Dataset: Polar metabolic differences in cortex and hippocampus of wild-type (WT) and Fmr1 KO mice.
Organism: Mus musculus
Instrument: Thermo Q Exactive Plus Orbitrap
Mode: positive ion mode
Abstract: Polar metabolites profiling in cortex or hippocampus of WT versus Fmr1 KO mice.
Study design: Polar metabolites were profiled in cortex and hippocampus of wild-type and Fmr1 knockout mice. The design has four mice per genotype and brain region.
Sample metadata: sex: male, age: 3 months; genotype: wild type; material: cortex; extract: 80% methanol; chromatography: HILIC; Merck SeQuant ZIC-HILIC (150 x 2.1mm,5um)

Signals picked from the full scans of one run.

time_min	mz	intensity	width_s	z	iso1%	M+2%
4.06	86.097	2.5e6	6	-	-	-
4.06	90.092	8.6e5	6	-	-	-
4.06	194.084	8.2e5	9	-	-	-
4.09	294.100	1.0e6	30	-	-	-
4.11	479.191	2.1e6	36	1	23	6
4.13	137.059	7.6e5	43	-	-	-
4.16	268.104	3.9e8	30	1	11	1
4.16	74.097	1.2e7	4	1	4	-
4.16	158.096	6.1e6	6	-	-	-
4.16	269.101	5.3e6	30	-	-	-
4.16	155.154	5.1e6	6	1	12	-
4.16	215.154	4.3e6	6	-	-	-
4.16	111.092	3.0e6	6	-	-	-
4.16	137.065	2.2e6	46	-	-	-
4.16	104.107	1.7e6	6	-	-	-
4.16	185.111	1.3e6	17	-	-	-
4.16	144.982	1.2e6	7	-	-	-
4.18	136.062	4.0e7	45	1	0	-
4.18	123.056	3.8e6	7	-	-	-
4.18	372.077	7.4e5	47	-	-	-
4.21	272.096	1.8e6	20	2	22	-
4.23	178.123	1.2e7	50	1	12	-
4.23	268.092	2.3e6	27	-	-	-
4.30	157.079	3.3e6	10	-	-	-
4.30	159.100	8.5e5	9	-	-	-
4.30	279.093	7.3e5	9	-	-	-
4.35	74.097	7.9e6	4	-	-	-
4.35	215.154	2.5e6	7	-	-	-
4.40	191.048	7.4e5	20	1	10	-
4.42	123.055	2.4e6	14	-	-	-
4.42	139.050	7.5e5	20	1	7	-
4.45	144.982	6.7e6	6	1	4	45
4.45	158.096	2.6e6	7	1	13	-
4.45	141.066	9.1e5	6	-	-	-
4.45	103.956	8.2e5	9	-	-	-
4.52	115.070	1.0e6	9	-	-	-
4.57	123.055	2.4e6	6	-	-	-
4.59	220.118	4.0e7	35	1	10	1
4.59	120.081	7.2e6	7	-	-	-
4.59	166.086	7.0e6	7	-	-	-
4.61	202.107	2.0e6	33	1	10	-
4.61	242.100	1.6e6	26	1	13	-
4.61	184.097	8.9e5	32	1	13	-
4.64	218.139	1.6e7	32	1	10	1
4.66	74.097	3.1e6	12	-	-	-
4.66	103.055	1.1e6	9	-	-	-
4.66	98.985	1.0e6	43	-	-	-
4.69	114.066	4.8e7	20	1	0	-
4.69	115.070	2.0e6	17	-	-	-
4.71	166.072	1.2e6	20	-	-	-
4.73	171.149	5.5e6	13	-	-	-
4.73	157.079	3.2e6	6	-	-	-
4.73	155.154	3.0e6	4	-	-	-
4.73	144.982	2.6e6	6	-	-	-
4.73	215.154	2.5e6	6	-	-	-
4.73	111.092	1.8e6	10	-	-	-
4.73	121.084	1.5e6	6	-	-	-
4.73	185.111	1.5e6	6	1	12	-
4.73	113.035	1.1e6	9	-	-	-
4.73	146.980	1.1e6	6	-	-	-
4.73	279.093	8.7e5	6	-	-	-
4.73	104.107	8.5e5	6	-	-	-
4.78	171.076	8.2e5	33	1	10	-
4.78	245.149	7.3e5	30	1	13	-
4.81	120.081	3.2e7	10	1	9	-
4.81	166.086	3.0e7	10	1	11	-
4.81	241.154	9.2e6	35	1	13	1
4.81	158.118	3.3e6	16	1	10	-
4.81	118.065	8.9e5	9	-	-	-
4.83	123.055	2.3e6	20	-	-	-
4.83	137.046	2.2e6	6	-	-	-
4.85	103.055	2.8e6	17	1	9	-
4.88	144.982	1.7e7	4	-	-	-
4.88	146.980	7.5e6	7	-	-	-
4.88	171.149	6.4e6	9	-	-	-
4.88	157.079	3.7e6	7	-	-	-
4.88	158.096	3.4e6	6	1	12	-
4.88	229.154	2.7e6	30	1	12	-
4.88	155.154	2.7e6	9	1	9	-
4.88	215.154	2.5e6	7	-	-	-
4.88	103.956	1.8e6	7	-	-	-
4.88	185.111	1.6e6	7	-	-	-
4.88	104.107	1.5e6	6	-	-	-
4.88	250.051	1.2e6	23	-	-	-
4.88	279.093	1.1e6	6	-	-	-
4.88	138.055	7.7e5	22	1	9	-
4.90	113.108	1.8e6	30	-	-	-
4.93	212.095	2.0e7	118	1	7	4
4.93	113.035	2.7e6	16	1	3	-
4.93	234.077	2.2e6	23	1	8	6
4.95	137.046	3.2e7	6	-	-	-
4.95	141.066	7.1e6	30	1	7	-
4.95	88.076	3.5e6	35	-	-	-
4.95	112.051	1.3e6	9	-	-	-
4.95	144.102	8.2e5	7	-	-	-
5.02	180.032	3.7e6	19	1	6	5
5.02	113.108	1.8e6	7	-	-	-
5.02	95.061	1.8e6	33	-	-	-
5.05	171.149	4.7e6	29	-	-	-
5.05	74.097	4.4e6	30	-	-	-
5.05	86.097	2.1e6	7	-	-	-
5.05	104.107	1.9e6	6	-	-	-
5.05	144.982	1.8e6	6	-	-	-
5.05	158.081	1.4e6	33	1	9	-
5.05	146.980	7.1e5	7	-	-	-
5.07	137.046	9.8e7	7	-	-	-
5.07	144.102	2.4e6	7	-	-	-
5.07	104.071	1.4e6	32	-	-	-
5.07	113.035	1.4e6	7	-	-	-
5.12	113.108	2.0e6	13	-	-	-
5.12	138.043	1.7e6	10	-	-	-
5.17	112.051	3.6e6	14	1	5	16
5.17	148.097	1.7e6	16	-	-	-
5.19	86.097	3.4e6	10	-	-	-
5.19	182.104	1.4e6	19	1	10	-
5.21	137.046	1.4e8	14	1	5	-
5.21	138.043	2.0e6	13	1	8	-
5.21	144.982	1.7e6	9	-	-	-
5.21	85.029	1.1e6	10	-	-	-
5.24	262.165	4.9e6	32	1	13	-
5.24	112.051	3.2e6	7	-	-	-
5.24	175.002	1.3e6	21	1	8	10
5.24	104.071	1.2e6	20	1	8	-
5.26	88.076	3.0e6	17	-	-	-
5.26	295.066	1.2e6	17	1	12	-
5.26	268.140	1.0e6	17	1	14	-
5.26	137.051	8.0e5	20	-	-	-
5.29	159.028	6.3e6	21	1	7	-
5.29	74.097	3.1e6	9	-	-	-
5.31	132.102	1.1e7	23	1	7	-
5.31	144.102	6.0e6	21	1	9	-
5.31	86.097	5.2e6	17	1	6	-
5.38	74.097	3.3e6	10	-	-	-
5.43	427.108	7.7e5	14	1	16	-
5.45	204.131	1.5e6	26	1	10	-
5.48	85.029	1.9e6	17	1	7	-
5.48	205.121	8.1e5	27	-	-	-
5.52	118.086	3.0e7	11	-	-	-
5.52	111.092	1.4e6	14	-	-	-
5.52	215.154	1.2e6	13	-	-	-
5.55	137.046	2.9e7	7	-	-	-
5.55	162.076	3.2e6	29	-	-	-
5.55	204.133	1.6e6	27	-	-	-
5.59	204.123	2.4e8	30	1	10	1
5.59	85.029	2.1e6	9	-	-	-
5.59	157.079	1.9e6	11	-	-	-
5.59	185.111	9.9e5	11	-	-	-
5.59	145.049	9.3e5	26	-	-	-
5.59	144.982	9.2e5	10	-	-	-
5.59	104.107	7.6e5	6	-	-	-
5.67	118.086	6.6e7	9	-	-	-
5.67	162.076	3.9e6	10	1	8	-
5.67	84.045	1.0e6	13	-	-	-
5.71	86.097	4.9e6	17	-	-	-
5.71	137.040	8.7e5	13	-	-	-
5.71	198.087	8.6e5	17	-	-	-
5.71	104.107	7.3e5	7	-	-	-
5.74	88.076	2.7e6	13	-	-	-
5.74	537.169	1.7e6	19	-	-	-
5.74	239.106	1.3e6	16	-	-	-
5.74	219.097	1.3e6	14	1	12	-
5.78	137.046	1.3e8	22	1	6	-
5.78	118.086	9.0e7	16	1	0	-
5.78	133.032	9.6e6	9	-	-	-
5.81	269.088	1.4e7	22	1	11	-
5.81	119.090	4.8e6	23	1	2	-
5.81	138.043	1.9e6	20	1	6	-
5.81	292.073	9.0e5	30	-	-	-
5.83	150.058	2.9e7	10	1	6	5
5.83	559.151	6.5e6	26	1	23	5
5.83	248.149	3.1e6	24	1	11	-
5.83	141.066	8.5e5	23	-	-	-
5.83	575.125	8.4e5	27	-	-	-
5.83	137.050	7.5e5	22	-	-	-
5.86	307.044	4.8e6	33	1	10	-
5.86	123.055	2.3e6	91	-	-	-
5.86	214.091	7.5e5	91	-	-	-
5.88	133.032	1.2e7	12	1	5	5
5.88	104.053	3.8e6	7	1	5	4
5.88	84.045	1.6e6	13	-	-	-
5.90	291.070	7.7e6	34	-	-	-
5.90	104.053	3.6e6	14	1	5	-
5.90	473.178	1.1e6	16	1	25	-
5.95	212.095	1.5e7	130	1	8	-
5.95	205.097	6.1e6	19	1	12	-
5.98	188.071	1.1e7	20	1	12	-
6.02	189.087	1.0e7	24	1	8	1
6.02	130.050	7.1e6	32	1	5	-
6.02	172.060	2.4e6	24	1	9	-
6.02	84.045	2.0e6	14	-	-	-
6.05	211.069	1.2e6	19	1	9	-
6.05	512.174	9.5e5	17	1	20	-
6.12	138.055	3.5e7	20	1	8	-
6.12	201.087	3.7e6	25	1	9	-
6.15	104.107	4.1e6	6	-	-	-
6.15	74.097	3.8e6	81	-	-	-
6.15	155.154	2.1e6	6	1	10	-
6.15	113.108	1.9e6	109	-	-	-
6.15	171.113	1.7e6	128	-	-	-
6.15	144.982	1.6e6	6	-	-	-
6.15	245.161	1.6e6	26	1	13	-
6.15	215.154	1.4e6	6	1	17	-
6.15	144.102	1.2e6	6	-	-	-
6.15	111.092	1.2e6	56	-	-	-
6.15	185.111	1.0e6	7	-	-	-
6.15	146.980	7.6e5	6	-	-	-
6.17	149.023	1.2e6	150	-	-	-
6.17	179.048	1.0e6	32	-	-	-
6.19	88.076	3.1e6	14	-	-	-
6.19	266.075	1.2e6	30	1	10	-
6.19	130.159	1.0e6	151	-	-	-
6.22	282.119	4.7e6	20	1	11	-
6.27	487.178	1.1e7	19	1	20	4
6.27	88.076	3.0e6	10	-	-	-
6.27	157.061	2.6e6	10	-	-	-
6.29	112.051	2.9e7	19	1	4	1
6.29	244.093	8.2e6	22	1	10	-
6.34	113.000	2.8e6	17	-	-	-
6.34	224.128	2.0e6	151	-	-	-
6.36	130.086	2.2e6	9	-	-	-
6.36	187.037	1.3e6	22	-	-	-
6.39	144.982	9.6e5	6	-	-	-
6.41	157.061	3.7e6	14	1	7	-
6.41	224.113	2.0e6	26	1	8	-
6.43	148.097	1.8e6	20	1	7	-
6.43	203.139	8.1e5	46	-	-	-
6.46	88.076	2.9e6	36	-	-	-
6.48	104.071	4.4e6	25	1	4	-
6.51	204.087	1.5e6	36	1	8	-
6.51	186.076	7.6e5	36	1	10	-
6.56	130.086	5.4e6	19	1	6	-
6.56	84.081	1.3e6	19	1	6	-
6.56	124.087	7.9e5	23	-	-	-
6.58	244.079	1.7e6	22	1	11	-
6.60	170.092	4.2e6	15	-	-	-
6.63	118.086	1.8e7	25	-	-	-
6.63	72.081	6.9e6	19	1	5	-
6.68	166.072	1.7e6	23	1	7	-
6.75	117.074	4.2e6	7	-	-	-
6.77	189.073	1.2e6	20	1	7	-
6.82	116.071	1.2e8	9	1	5	-
6.82	152.057	7.7e6	12	1	6	-
6.84	162.112	1.8e7	4	-	-	-
6.84	241.154	7.9e6	25	1	13	-
6.84	284.099	4.4e6	20	1	11	-
6.84	306.081	3.6e6	23	1	11	-
6.84	322.055	1.9e6	23	1	12	10
6.87	198.089	1.0e7	22	1	6	-
6.87	70.066	8.3e6	20	-	-	-
6.87	160.097	9.8e5	20	-	-	-
6.87	116.067	8.9e5	20	-	-	-
6.89	117.074	7.3e6	14	1	2	-
6.89	182.081	6.6e6	7	-	-	-
6.89	116.075	7.5e5	17	-	-	-
6.92	116.068	8.5e5	20	-	-	-
6.96	231.170	3.9e6	22	1	10	-
6.99	146.165	1.2e6	66	-	-	-
7.01	229.155	3.2e6	19	-	-	-
7.04	146.081	3.0e6	9	-	-	-
7.06	136.076	6.0e6	17	1	10	-
7.06	123.044	2.5e6	16	-	-	-
7.06	119.049	1.6e6	17	-	-	-
7.06	234.077	1.3e6	50	-	-	-
7.08	162.112	3.2e8	9	1	8	-
7.08	182.081	1.6e7	16	1	10	-
7.08	165.054	5.1e6	17	-	-	-
7.08	143.082	1.9e6	19	1	9	-
7.08	147.044	1.4e6	17	1	12	-
7.08	91.055	1.2e6	20	-	-	-
7.08	190.144	1.2e6	20	1	9	-
7.11	161.092	1.3e6	17	-	-	-
7.13	146.081	3.5e6	11	1	9	-
7.13	162.133	9.2e5	9	-	-	-
7.16	144.065	8.3e5	17	-	-	-
7.18	162.112	4.6e8	6	-	-	-
7.18	146.118	6.2e7	11	-	-	-
7.23	160.133	1.1e7	20	1	8	8
7.23	185.111	1.4e6	9	-	-	-
7.23	215.154	1.2e6	10	-	-	-
7.25	162.112	5.0e8	10	1	8	1
7.25	146.118	7.5e7	11	1	8	-
7.25	385.128	3.1e6	17	-	-	-
7.25	163.110	1.9e6	20	1	10	-
7.25	102.092	1.7e6	13	-	-	-
7.30	162.120	2.9e6	22	-	-	-
7.30	162.122	1.3e6	19	-	-	-
7.32	162.092	1.2e6	9	-	-	-
7.32	164.119	7.9e5	20	-	-	-
7.32	87.045	7.9e5	43	-	-	-
7.35	175.108	4.8e6	16	1	8	-
7.37	173.092	8.1e5	22	-	-	-
7.42	166.053	1.8e6	13	-	-	-
7.44	88.076	3.0e6	27	-	-	-
7.44	574.094	3.0e6	23	1	19	6
7.44	276.144	1.9e6	16	1	11	-
7.47	118.086	7.7e6	25	-	-	-
7.47	137.046	1.9e6	6	-	-	-
7.47	113.108	1.6e6	46	-	-	-
7.47	204.123	1.4e6	6	-	-	-
7.47	268.104	1.2e6	6	-	-	-
7.47	215.154	1.1e6	7	-	-	-
7.47	185.111	7.5e5	9	-	-	-
7.52	269.039	7.8e5	15	-	-	-
7.54	247.058	2.3e6	15	1	8	-
7.56	176.092	9.2e5	17	-	-	-
7.59	201.016	3.1e6	17	1	4	-
7.59	222.998	1.0e6	17	-	-	-
7.59	259.092	8.9e5	15	1	10	-
7.61	241.129	5.0e6	15	1	10	-
7.61	98.985	2.1e6	36	-	-	-
7.64	277.089	1.0e6	15	1	10	-
7.64	300.165	7.2e5	16	1	15	-
7.66	205.068	1.6e6	13	1	6	-
7.66	248.113	9.0e5	16	1	13	-
7.71	219.097	1.0e6	16	-	-	-
7.73	380.112	4.6e6	19	1	14	-
7.76	118.086	7.0e6	14	-	-	-
7.76	104.107	6.9e6	6	-	-	-
7.76	191.103	4.0e6	14	1	7	-
7.76	332.095	1.1e6	17	1	12	-
7.78	280.092	1.6e6	16	-	-	-
7.81	666.132	4.8e6	17	1	23	6
7.81	336.087	2.6e6	11	-	-	-
7.81	333.569	9.0e5	11	-	-	-
7.83	174.087	1.6e6	14	-	-	-
7.83	768.121	1.1e6	26	-	-	-
7.85	118.086	5.6e6	13	-	-	-
7.85	274.092	4.6e6	14	1	13	-
7.85	310.113	3.7e6	16	1	12	-
7.85	292.102	2.5e6	14	1	15	-
7.85	255.145	1.7e6	14	1	15	-
7.85	125.000	8.1e5	19	-	-	-
7.85	215.154	7.5e5	10	-	-	-
7.88	133.074	5.0e6	6	-	-	-
7.88	362.083	2.0e6	14	1	14	-
7.88	284.106	1.2e6	23	-	-	-
7.90	258.110	4.2e8	20	1	9	1
7.90	120.066	4.4e6	16	-	-	-
7.90	184.073	2.2e6	19	-	-	-
7.90	515.213	2.0e6	16	-	-	-
7.90	259.107	1.6e6	17	-	-	-
7.90	74.061	1.2e6	16	-	-	-
7.92	133.080	3.5e7	9	-	-	-
7.92	104.107	1.3e7	10	1	6	-
7.92	102.055	1.1e6	16	-	-	-
7.92	262.102	7.2e5	14	-	-	-
7.95	156.077	2.3e6	18	-	-	-
7.97	90.055	3.0e7	6	-	-	-
7.97	132.087	1.9e6	6	-	-	-
7.97	110.072	1.0e6	16	-	-	-
8.00	133.074	1.6e7	9	-	-	-
8.00	104.107	1.1e7	13	-	-	-
8.00	132.061	2.9e6	10	-	-	-
8.00	343.164	9.2e5	14	-	-	-
8.02	348.070	5.4e7	30	1	11	-
8.02	695.132	7.9e5	13	-	-	-
8.04	389.179	8.4e6	16	1	12	3
8.04	664.116	4.3e6	33	-	-	-
8.04	136.062	3.2e6	33	-	-	-
8.04	132.057	8.9e5	40	-	-	-
8.09	91.059	1.7e6	30	1	15	-
8.09	87.056	1.0e6	30	-	-	-
8.09	350.074	8.3e5	31	-	-	-
8.11	132.068	3.3e6	20	-	-	-
8.11	134.083	1.5e6	28	-	-	-
8.14	133.074	2.0e7	8	-	-	-
8.14	132.071	1.7e7	17	-	-	-
8.14	132.067	3.9e6	10	-	-	-
8.14	132.087	2.8e6	24	-	-	-
8.14	665.119	1.2e6	30	-	-	-
8.14	795.184	8.1e5	21	-	-	-
8.16	132.070	4.5e6	24	-	-	-
8.18	90.055	4.3e7	10	-	-	-
8.21	132.077	2.0e9	31	1	4	-
8.21	263.146	3.8e7	21	1	8	-
8.21	133.074	2.2e7	16	1	4	-
8.21	479.139	3.9e6	23	1	17	-
8.21	264.143	9.0e5	18	-	-	-
8.23	114.066	2.0e7	30	1	6	-
8.26	132.084	6.6e6	28	-	-	-
8.26	132.028	2.2e6	23	-	-	-
8.26	525.285	9.1e5	11	-	-	-
8.28	132.072	1.4e7	24	-	-	-
8.28	132.094	3.6e6	10	-	-	-
8.30	133.080	8.3e7	6	-	-	-
8.30	84.045	1.1e7	6	-	-	-
8.33	115.051	1.0e6	30	-	-	-
8.35	132.073	1.3e7	8	-	-	-
8.35	132.127	1.7e6	20	-	-	-
8.37	132.062	3.2e6	8	-	-	-
8.37	132.088	2.4e6	27	-	-	-
8.37	217.129	1.6e6	21	-	-	-
8.37	332.561	1.3e6	34	2	25	-
8.40	118.086	3.1e6	7	-	-	-
8.40	147.069	9.8e5	10	-	-	-
8.42	129.066	8.5e6	16	1	6	-
8.42	128.018	4.5e6	6	-	-	-
8.42	83.061	1.5e6	14	-	-	-
8.44	87.044	1.5e6	4	-	-	-
8.44	230.096	8.5e5	16	-	-	-
